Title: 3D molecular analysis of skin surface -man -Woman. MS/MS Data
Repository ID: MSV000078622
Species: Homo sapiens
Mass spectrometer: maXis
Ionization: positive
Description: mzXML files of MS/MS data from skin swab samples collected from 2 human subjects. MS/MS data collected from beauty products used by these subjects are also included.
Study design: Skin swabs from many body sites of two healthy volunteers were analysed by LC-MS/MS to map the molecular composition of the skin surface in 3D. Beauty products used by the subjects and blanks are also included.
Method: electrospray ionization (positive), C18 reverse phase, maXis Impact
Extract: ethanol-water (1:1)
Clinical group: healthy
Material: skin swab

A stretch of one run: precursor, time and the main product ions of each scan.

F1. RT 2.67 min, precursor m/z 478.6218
86.9318	34
122.0697	47
137.0571	63
139.0384	36
149.0556	43
151.0832	42
159.0421	32
173.0774	36
193.0864	39
234.0651	37
238.0600	40
253.0438	40
285.1151	57
315.1188	100
361.1781	36
419.1554	38
432.1456	33
443.0950	37

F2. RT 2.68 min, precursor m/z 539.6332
137.0560	57
211.1491	65
229.9229	59
237.0849	60
251.1517	70
267.2183	81
271.1154	68
295.1006	65
295.1450	79
313.0900	70
345.1404	83
346.1353	60
378.9885	68
399.1210	97
427.4602	100
429.1524	68
489.4807	63
494.7812	91

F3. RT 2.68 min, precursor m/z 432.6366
95.0633	39
147.0392	36
150.0604	32
178.1124	36
179.8771	36
183.1416	36
265.1637	36
309.1913	31
333.1241	29
358.1823	30
399.0932	28
402.1075	28
414.9828	33
415.2502	100
415.2903	40
416.2621	37
417.2533	36
418.9720	37

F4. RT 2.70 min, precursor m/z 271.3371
128.9740	67
129.1051	74
131.0860	73
161.0328	68
167.1281	71
172.9780	67
176.0951	74
177.0044	68
183.0743	70
192.0870	74
194.0856	65
213.1166	100
221.0361	64
225.0978	62
229.0126	68
233.0891	80
234.1229	88
253.2116	65

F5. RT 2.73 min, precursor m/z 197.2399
76.9667	28
108.1471	89
140.1032	74
141.0183	52
153.0459	81
155.0688	98
156.0458	100
156.9641	50
158.0055	67
161.0026	74
162.0519	22
162.0696	85
163.1427	52
164.0180	30
167.0176	87
195.0598	59
195.1376	70

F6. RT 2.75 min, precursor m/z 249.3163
141.0679	58
142.0763	64
146.9935	73
149.0071	58
156.0433	59
158.0728	81
166.9971	67
171.0759	60
187.0738	59
189.0497	58
203.0759	76
204.0843	72
219.0947	58
221.0777	69
230.0709	63
231.0999	100
234.0926	65
247.1344	58

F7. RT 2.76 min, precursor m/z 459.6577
133.0849	100
177.1065	99
178.1122	46
208.1621	53
221.1431	60
223.0877	46
232.0456	62
236.9962	58
309.2126	52
318.0166	67
321.1142	46
329.1205	58
339.0216	51
354.9894	51
357.0089	52
378.1759	55
441.1459	49
457.0267	60

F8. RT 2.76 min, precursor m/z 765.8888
167.0716	79
218.0825	75
235.0006	85
245.9580	89
259.1438	81
337.9931	85
346.1652	100
348.1408	74
445.1706	96
473.7468	79
523.0168	77
574.0897	74
587.7407	81
635.1595	75
637.7141	75
645.2470	74
675.1848	79
762.3992	85

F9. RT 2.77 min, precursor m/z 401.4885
166.0575	52
187.1126	45
207.1072	48
215.1574	54
259.1310	50
277.0870	100
297.0246	49
299.9392	49
307.1555	46
309.0656	53
320.1046	51
325.1337	50
328.0783	54
331.1158	46
357.0615	48
361.3183	48
374.8868	55
399.1537	47

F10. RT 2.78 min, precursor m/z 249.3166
77.9770	56
115.0372	51
116.0572	43
129.1096	46
141.0679	100
144.0548	92
148.0445	53
152.0629	44
166.0599	47
170.0786	51
174.0629	46
183.0016	46
201.0848	44
214.9998	47
217.0828	58
217.1316	52
221.1146	54
231.1009	51

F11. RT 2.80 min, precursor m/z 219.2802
103.0569	56
109.9585	34
117.0640	44
129.0701	52
132.0512	43
141.0685	76
145.0677	44
146.9475	46
157.0562	42
158.0701	46
169.0703	35
173.9893	53
174.0670	100
174.9958	37
176.9328	44
189.0897	44
199.1288	43
217.1003	38

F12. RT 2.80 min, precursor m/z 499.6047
120.0798	42
145.0437	40
153.0168	42
184.1660	46
207.0984	51
219.0587	49
221.1366	41
227.9662	50
247.0728	43
265.1442	40
267.1494	48
283.1867	57
346.0945	43
371.0520	40
381.2108	48
422.1950	64
474.2313	42
497.2386	100

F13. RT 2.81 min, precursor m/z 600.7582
99.8748	19
128.0561	17
145.0629	19
160.2057	17
161.0883	19
171.0783	20
172.8026	20
203.0687	33
205.0393	19
219.1029	22
246.0108	19
249.1116	100
250.1186	18
251.1138	29
259.0634	17
267.1234	55
355.1202	18
557.2167	26

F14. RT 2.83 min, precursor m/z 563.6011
183.1039	42
191.0819	33
200.8620	33
219.8605	37
234.0316	38
257.0534	33
281.1380	32
323.1386	42
352.1761	41
370.0834	32
472.2063	34
475.0421	36
502.9751	36
503.3053	33
543.2951	100
556.7993	33
557.5412	51
561.2018	40

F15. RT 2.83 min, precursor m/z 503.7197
113.0698	40
133.0853	100
207.1042	38
219.1384	45
221.1414	36
235.1163	39
239.1448	39
265.1703	36
279.1339	40
297.3022	51
302.2243	42
309.2054	39
333.0952	45
353.2148	49
400.9834	40
455.6581	55
456.1381	38
487.2651	42

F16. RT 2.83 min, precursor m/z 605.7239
122.0411	100
154.0467	76
171.0628	80
261.0688	85
274.0123	69
317.0593	80
319.1030	69
335.1024	74
363.0749	71
379.1823	91
423.3284	96
529.6574	82
544.2708	73
548.5864	73
572.0416	76
587.3268	91
588.3435	69
604.1261	76

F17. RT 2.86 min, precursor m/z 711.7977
202.0593	100
214.1344	89
255.0067	91
260.0541	71
291.0242	86
302.9927	75
367.1730	80
377.0547	69
383.2103	67
385.1405	62
400.0638	82
415.1492	64
505.1326	76
557.1703	80
614.4238	89
617.1291	80
619.0085	65
644.8932	67

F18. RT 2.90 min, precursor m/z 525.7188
120.0820	65
124.9926	55
181.0528	55
213.0641	64
255.0540	65
267.1638	100
281.1414	57
298.8097	64
307.1899	55
315.1313	52
339.1310	58
345.1955	57
362.1956	58
401.1184	65
438.1627	57
465.9495	62
503.1039	52
523.0843	52

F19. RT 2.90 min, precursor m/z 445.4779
179.0321	85
204.1969	64
227.1018	77
243.9929	63
273.0710	69
281.9392	58
282.0594	97
284.0778	60
290.0946	100
323.1454	68
370.3509	64
384.1857	73
399.6813	71
409.0705	90
413.3836	79
416.9097	82
430.0881	55
443.1406	58

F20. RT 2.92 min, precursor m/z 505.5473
88.9202	72
124.0448	59
213.1851	93
216.2207	62
226.7483	68
273.0120	62
300.1595	87
364.0799	72
383.6969	62
411.1334	62
416.1588	82
423.2463	73
436.2369	72
470.1806	61
484.5897	100
487.0891	62
498.9806	85
503.3139	65

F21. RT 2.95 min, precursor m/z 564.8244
133.0875	23
142.9359	12
177.1118	16
227.1290	14
232.8674	13
235.1255	13
287.0533	13
307.1518	16
416.2482	14
453.9354	15
495.6578	12
503.3001	12
528.0469	16
547.3336	100
548.3293	12
548.3622	19
549.3317	16
563.1743	20

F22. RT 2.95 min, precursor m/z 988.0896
137.0563	12
181.0450	13
187.1614	12
205.0508	15
232.0697	16
267.0428	15
405.9424	13
435.3525	16
443.0431	13
448.0460	17
450.0485	14
473.1967	12
475.1177	16
505.1319	100
506.1353	34
507.1366	34
571.0521	14
949.8495	13

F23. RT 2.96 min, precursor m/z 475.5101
121.1023	77
130.8333	68
153.0482	83
174.0262	74
175.9736	87
181.0640	91
193.0836	100
227.1770	77
235.0889	94
239.0863	79
277.1298	77
281.0849	94
305.0634	72
356.1784	98
393.1224	68
417.1091	91
441.1962	75
473.1971	87

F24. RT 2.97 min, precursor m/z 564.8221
237.0084	26
271.0663	31
297.1204	30
365.9653	28
389.0270	36
397.1364	33
401.0710	26
421.0678	29
421.1944	32
432.0505	29
459.2919	31
521.6888	27
546.5474	31
547.3293	100
548.3313	37
561.1516	28
561.8005	34
562.1675	48

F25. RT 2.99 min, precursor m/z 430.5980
120.0821	57
135.9221	61
151.0392	67
159.0572	60
189.1234	60
216.1228	100
249.1506	61
268.2209	76
276.0612	68
303.8277	57
306.0754	61
321.1318	61
347.8883	82
375.2334	60
379.2054	61
383.1128	65
396.1102	57
401.6728	67

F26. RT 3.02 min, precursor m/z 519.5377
133.1073	69
142.0360	71
219.0737	69
236.2097	60
247.1231	68
277.1333	68
296.0308	100
300.0977	60
304.0116	63
319.1919	76
356.0621	65
383.2025	65
384.2196	63
397.1682	63
444.8431	97
475.9923	66
487.0632	69
513.0777	79

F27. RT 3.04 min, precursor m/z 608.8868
133.0843	78
134.1122	41
135.0376	34
141.0703	36
177.1077	36
199.9974	42
265.1671	36
345.1294	48
367.2072	52
369.2305	35
439.3675	36
453.1137	37
520.6398	36
547.3498	37
591.3630	100
592.3604	85
593.3777	38
606.7352	42

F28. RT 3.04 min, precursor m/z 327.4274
122.0356	39
131.1134	52
133.0683	44
137.0596	100
138.0667	39
145.0630	38
151.0762	40
162.0696	38
181.0538	47
193.0809	44
197.0542	40
243.1145	44
252.0764	86
270.1304	45
282.1032	50
291.1938	63
295.1331	66
325.2090	69

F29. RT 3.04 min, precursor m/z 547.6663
181.1280	65
185.0582	61
201.1297	77
209.0816	73
209.1190	83
245.1381	67
251.0793	97
305.8389	59
354.7045	73
357.1215	61
372.1223	59
389.1723	59
415.8750	59
480.4778	77
499.5722	67
519.5147	100
522.1935	67
545.2209	71

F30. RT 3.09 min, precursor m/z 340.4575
103.1156	62
125.0595	44
135.0769	49
150.9244	44
188.1016	47
191.0314	58
237.0666	46
247.1669	52
252.0764	67
261.0366	44
279.0494	52
281.2485	58
297.0957	58
309.1635	53
329.6837	100
337.6712	57
338.1079	94
338.1592	60
